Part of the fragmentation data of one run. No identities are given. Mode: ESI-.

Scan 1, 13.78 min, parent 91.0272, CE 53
major (above 25% of base peak): [51.6969	60.2002	82.7980	88.3864]

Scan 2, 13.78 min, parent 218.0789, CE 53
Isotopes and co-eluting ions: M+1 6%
major (above 25% of base peak): [53.9656	58.1843	71.4623	92.8870	114.5322	115.4477]

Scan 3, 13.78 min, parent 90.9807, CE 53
major (above 25% of base peak): [50.3494]

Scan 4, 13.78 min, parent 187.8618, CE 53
moderate (5-25%): [76.9045	91.9909	92.9330	126.9650]
major (above 25% of base peak): [61.9884	141.8695	159.8796]

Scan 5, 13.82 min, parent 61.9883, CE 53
major (above 25% of base peak): [61.9884]

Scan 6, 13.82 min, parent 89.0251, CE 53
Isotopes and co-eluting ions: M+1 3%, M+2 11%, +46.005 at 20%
minor (below 5%): [58.6256	66.6087	80.8161	81.2312	87.0095]
moderate (5-25%): [71.0140]
major (above 25% of base peak): [89.0251]

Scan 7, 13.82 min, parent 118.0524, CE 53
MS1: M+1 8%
moderate (5-25%): [54.3274]
major (above 25% of base peak): [51.2983	57.6254	63.1918	72.0094	73.4056	74.0251	77.1396	91.9901]

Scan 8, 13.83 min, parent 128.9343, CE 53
moderate (5-25%): [53.2691	62.4146	64.7839	65.3148	75.5373	91.9897	99.4844	114.7145	117.2082]
major (above 25% of base peak): [84.9436]

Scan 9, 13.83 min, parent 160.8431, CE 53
moderate (5-25%): [50.6505	52.3646]
major (above 25% of base peak): [50.5877	65.2314	68.2437	91.9898	94.4362	104.2193	160.8433]

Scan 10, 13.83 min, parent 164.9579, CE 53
moderate (5-25%): [54.0832	76.0870	91.9908	96.9612	96.9708]
major (above 25% of base peak): [78.9594]

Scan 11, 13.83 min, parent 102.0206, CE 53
major (above 25% of base peak): [50.4943	55.0220	59.6192	82.0802	86.7360]

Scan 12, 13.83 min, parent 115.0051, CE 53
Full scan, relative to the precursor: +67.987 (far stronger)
major (above 25% of base peak): [56.6890	58.5924	66.5471	67.2938	85.1188	91.9933]

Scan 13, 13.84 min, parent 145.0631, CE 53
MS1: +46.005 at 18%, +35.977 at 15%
major (above 25% of base peak): [57.0858	61.4197	80.7320	106.1251	115.6986]

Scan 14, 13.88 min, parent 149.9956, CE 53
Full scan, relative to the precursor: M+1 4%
major (above 25% of base peak): [69.7959	97.1714	106.0057	128.2364	128.7722	149.9954]

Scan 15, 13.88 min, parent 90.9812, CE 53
major (above 25% of base peak): [51.4348	53.8555	55.4781	65.1922	70.4369	72.5222	76.2220	79.2840]

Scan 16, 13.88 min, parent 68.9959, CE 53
major (above 25% of base peak): [59.7430	62.4278	65.3894]

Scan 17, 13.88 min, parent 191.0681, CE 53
major (above 25% of base peak): [58.9592	61.9887	74.0253	87.9263	91.9905	92.0953	102.9500]

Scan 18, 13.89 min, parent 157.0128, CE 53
major (above 25% of base peak): [51.4512	59.8172	60.4340	66.5851	78.2769	87.9537	90.4647	105.8861]

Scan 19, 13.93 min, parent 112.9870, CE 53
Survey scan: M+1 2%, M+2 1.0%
minor (below 5%): [112.9872]
major (above 25% of base peak): [68.9959]

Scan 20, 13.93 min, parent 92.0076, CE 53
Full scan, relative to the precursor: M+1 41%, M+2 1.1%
major (above 25% of base peak): [52.7674	53.0161	63.3445	64.8352	67.6438	75.8604]

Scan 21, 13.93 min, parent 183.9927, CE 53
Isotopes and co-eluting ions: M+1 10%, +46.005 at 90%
moderate (5-25%): [52.7518	80.2913	113.9900]
major (above 25% of base peak): [68.9958	69.9992]

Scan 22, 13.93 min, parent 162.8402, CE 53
major (above 25% of base peak): [53.9326	84.0186	91.9918	162.8404]

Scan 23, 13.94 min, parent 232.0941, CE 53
moderate (5-25%): [90.8826	91.9904	115.9224	140.0845	232.0938]
major (above 25% of base peak): [73.0410	99.9270]

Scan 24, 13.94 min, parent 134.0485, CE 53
major (above 25% of base peak): [107.0373	116.0086	131.0510	134.0485]

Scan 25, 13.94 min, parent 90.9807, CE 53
major (above 25% of base peak): [50.2490	59.5344]

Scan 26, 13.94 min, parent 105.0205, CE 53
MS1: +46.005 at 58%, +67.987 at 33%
moderate (5-25%): [59.4425	72.8546	73.6821	78.7400	98.1578]
major (above 25% of base peak): [59.0139]

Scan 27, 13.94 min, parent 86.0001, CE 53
major (above 25% of base peak): [56.4656	62.7338	66.3940]

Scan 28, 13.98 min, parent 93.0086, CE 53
major (above 25% of base peak): [58.3645	59.2712	93.0106]

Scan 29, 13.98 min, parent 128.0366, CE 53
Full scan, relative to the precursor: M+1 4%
minor (below 5%): [53.1301	65.0743	65.6413	79.8578	118.2550	124.1462]
moderate (5-25%): [74.6646	99.8355]
major (above 25% of base peak): [128.0367]

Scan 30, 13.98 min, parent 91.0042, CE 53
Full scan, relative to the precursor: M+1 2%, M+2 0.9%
major (above 25% of base peak): [55.8979	55.9006	57.4785	87.3714]

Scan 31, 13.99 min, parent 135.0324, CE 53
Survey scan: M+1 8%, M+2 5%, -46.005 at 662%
moderate (5-25%): [66.0098	89.0251	133.0163]
major (above 25% of base peak): [65.0146	92.0262	135.0326]

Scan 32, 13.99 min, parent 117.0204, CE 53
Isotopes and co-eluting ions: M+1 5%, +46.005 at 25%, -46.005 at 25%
moderate (5-25%): [51.7055	99.0105	117.0208]
major (above 25% of base peak): [73.0297]

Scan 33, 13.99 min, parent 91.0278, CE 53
major (above 25% of base peak): [54.4456	54.5358	87.5215]

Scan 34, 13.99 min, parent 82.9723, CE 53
major (above 25% of base peak): [58.1549	60.7843	66.9593	69.5877]

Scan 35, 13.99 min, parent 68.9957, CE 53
major (above 25% of base peak): [69.0095	69.0519]

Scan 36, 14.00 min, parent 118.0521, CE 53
major (above 25% of base peak): [50.5946	56.3952	61.5317	66.7481	74.0252	74.8719	78.7453	79.0881	79.5071	82.4575	116.0445]

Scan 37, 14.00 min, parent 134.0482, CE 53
major (above 25% of base peak): [92.0259	107.0378	116.0085	134.0489]

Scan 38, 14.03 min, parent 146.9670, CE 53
major (above 25% of base peak): [61.9884]

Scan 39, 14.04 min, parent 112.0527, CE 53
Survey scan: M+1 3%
minor (below 5%): [77.8310	89.5213	103.6151]
major (above 25% of base peak): [112.0531]

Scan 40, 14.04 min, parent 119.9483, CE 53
moderate (5-25%): [53.5308	54.4308	59.4190	69.6454	69.6924	79.1272	80.2122]
major (above 25% of base peak): [61.9884]

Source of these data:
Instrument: Thermo Q Exactive Orbitrap
Study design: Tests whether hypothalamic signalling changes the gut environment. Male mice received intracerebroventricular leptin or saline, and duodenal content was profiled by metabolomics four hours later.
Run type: pooled QC
Sample: chromatography: HILIC; Merck SeQuant ZIC-HILIC (150 x 2.1 mm, 5 µm); material: Duodenum; treatment group: Quality Control; sample source: Quality Control
Data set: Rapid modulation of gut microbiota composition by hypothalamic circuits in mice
